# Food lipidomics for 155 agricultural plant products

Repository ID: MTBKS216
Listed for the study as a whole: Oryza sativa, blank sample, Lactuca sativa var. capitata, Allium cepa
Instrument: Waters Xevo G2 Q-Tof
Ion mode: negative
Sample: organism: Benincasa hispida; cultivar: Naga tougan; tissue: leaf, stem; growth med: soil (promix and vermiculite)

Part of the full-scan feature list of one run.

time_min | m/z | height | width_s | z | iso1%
1.63 | 257.8194 | 6.9e2 | 4 | - | -
1.63 | 162.8404 | 3.4e2 | 7 | - | -
1.64 | 322.7178 | 3.7e2 | 5 | - | -
1.64 | 551.2854 | 2.5e2 | 2 | - | -
1.64 | 210.9466 | 2.2e2 | 3 | - | -
1.65 | 341.0931 | 4.2e2 | 9 | - | -
1.65 | 144.8804 | 3.7e2 | 1 | - | -
1.65 | 134.0383 | 2.0e2 | 2 | - | -
1.65 | 535.3122 | 3.2e2 | 5 | - | -
1.66 | 263.8908 | 3.1e2 | 1 | - | -
1.66 | 261.8939 | 5.3e2 | 4 | - | -
1.67 | 180.8432 | 6.3e2 | 3 | - | -
1.67 | 210.9537 | 2.8e2 | 1 | - | -
1.67 | 107.0297 | 2.3e2 | 1 | - | -
1.67 | 187.8637 | 2.0e2 | 3 | - | -
1.68 | 145.9271 | 4.2e2 | 1 | - | -
1.68 | 667.0678 | 4.1e2 | 5 | - | -
1.68 | 671.4580 | 2.8e2 | 4 | - | -
1.68 | 160.8447 | 2.8e2 | 3 | - | -
1.68 | 303.9393 | 2.0e2 | 3 | - | -
1.68 | 164.8387 | 2.9e2 | 2 | - | -
1.69 | 199.8070 | 5.3e2 | 3 | - | -
1.69 | 144.8832 | 3.7e2 | 2 | - | -
1.69 | 101.9367 | 3.5e2 | 3 | - | -
1.69 | 142.8815 | 2.7e2 | 3 | - | -
1.69 | 666.0628 | 7.4e2 | 5 | - | -
1.69 | 255.8212 | 6.3e2 | 2 | - | -
1.70 | 483.2628 | 4.2e2 | 1 | - | -
1.70 | 144.9231 | 4.4e2 | 2 | - | -
1.70 | 341.0824 | 4.4e2 | 2 | - | -
1.71 | 199.8032 | 6.0e2 | 4 | - | -
1.71 | 322.7141 | 2.9e2 | 5 | - | -
1.72 | 255.8257 | 6.3e2 | 12 | - | -
1.72 | 669.4496 | 4.9e2 | 2 | - | -
1.72 | 146.9670 | 2.4e2 | 3 | - | -
1.72 | 691.4374 | 2.2e2 | 2 | - | -
1.73 | 671.4548 | 3.1e2 | 1 | - | -
1.73 | 565.3375 | 2.8e2 | 4 | - | -
1.73 | 564.3290 | 4.5e2 | 4 | - | -
1.73 | 134.0329 | 3.6e2 | 3 | - | -
1.73 | 199.8073 | 3.1e2 | 2 | - | -
1.73 | 162.8384 | 2.7e2 | 1 | - | -
1.73 | 101.9350 | 2.4e2 | 4 | - | -
1.73 | 119.0258 | 2.2e2 | 2 | - | -
1.74 | 153.8678 | 2.5e2 | 2 | - | -
1.74 | 142.8856 | 2.4e2 | 2 | - | -
1.74 | 107.0244 | 2.4e2 | 1 | - | -
1.74 | 223.8416 | 2.5e2 | 1 | - | -
1.74 | 259.8212 | 2.4e2 | 4 | - | -
1.75 | 477.2840 | 3.3e2 | 1 | - | -
1.75 | 106.0406 | 2.7e2 | 2 | - | -
1.75 | 243.9002 | 3.0e2 | 3 | - | -
1.76 | 259.8178 | 2.9e2 | 2 | - | -
1.76 | 693.4504 | 2.1e2 | 4 | - | -
1.76 | 134.0380 | 2.0e2 | 3 | - | -
1.77 | 160.8435 | 4.2e2 | 3 | - | -
1.77 | 199.8082 | 4.2e2 | 2 | - | -
1.77 | 144.8820 | 2.7e2 | 4 | - | -
1.78 | 261.8934 | 3.5e2 | 1 | - | -
1.79 | 322.7160 | 4.8e2 | 2 | - | -
1.79 | 123.0564 | 3.2e2 | 3 | - | -
1.79 | 116.0260 | 2.6e2 | 2 | - | -
1.79 | 867.5232 | 2.2e2 | 2 | - | -
1.79 | 142.8821 | 2.0e2 | 2 | - | -
1.79 | 137.0107 | 2.0e2 | 5 | - | -
1.79 | 144.9285 | 3.3e2 | 1 | - | -
1.79 | 223.8383 | 2.5e2 | 3 | - | -
1.80 | 775.4075 | 2.5e2 | 2 | - | -
1.80 | 199.8048 | 5.6e2 | 5 | - | -
1.80 | 136.0507 | 2.5e2 | 5 | - | -
1.80 | 259.8183 | 2.4e2 | 1 | - | -
1.81 | 515.3253 | 4.6e2 | 4 | - | -
1.81 | 227.7955 | 2.1e2 | 4 | - | -
1.81 | 562.3292 | 5.4e2 | 3 | - | -
1.81 | 551.2976 | 4.4e2 | 4 | - | -
1.82 | 182.8395 | 2.3e2 | 4 | - | -
1.82 | 125.8724 | 2.1e2 | 4 | - | -
1.83 | 180.8384 | 6.1e2 | 6 | - | -
1.83 | 585.2127 | 1.9e2 | 3 | - | -
1.85 | 106.0394 | 6.1e2 | 3 | - | -
1.85 | 759.4045 | 3.7e2 | 2 | - | -
1.86 | 694.4651 | 2.9e2 | 2 | - | -
1.86 | 121.0383 | 2.4e2 | 2 | - | -
1.86 | 853.4943 | 2.0e2 | 5 | - | -
1.87 | 199.8084 | 3.2e2 | 4 | - | -
1.87 | 221.8347 | 3.7e2 | 3 | - | -
1.87 | 693.4566 | 3.0e2 | 3 | - | -
1.88 | 769.4289 | 4.7e2 | 2 | - | -
1.88 | 786.4429 | 3.0e2 | 4 | - | -
1.88 | 243.9042 | 2.8e2 | 7 | - | -
1.88 | 691.4212 | 2.3e2 | 1 | - | -
1.89 | 669.4638 | 3.2e2 | 1 | - | -
1.89 | 767.4214 | 7.5e2 | 4 | - | -
1.89 | 137.0096 | 3.5e2 | 5 | - | -
1.89 | 124.0508 | 2.0e2 | 2 | - | -
1.89 | 255.8224 | 5.2e2 | 2 | - | -
1.90 | 148.0509 | 2.3e2 | 3 | - | -
1.90 | 200.8581 | 3.4e2 | 1 | - | -
1.90 | 160.8425 | 2.8e2 | 3 | - | -
1.90 | 725.4159 | 2.8e2 | 2 | - | -
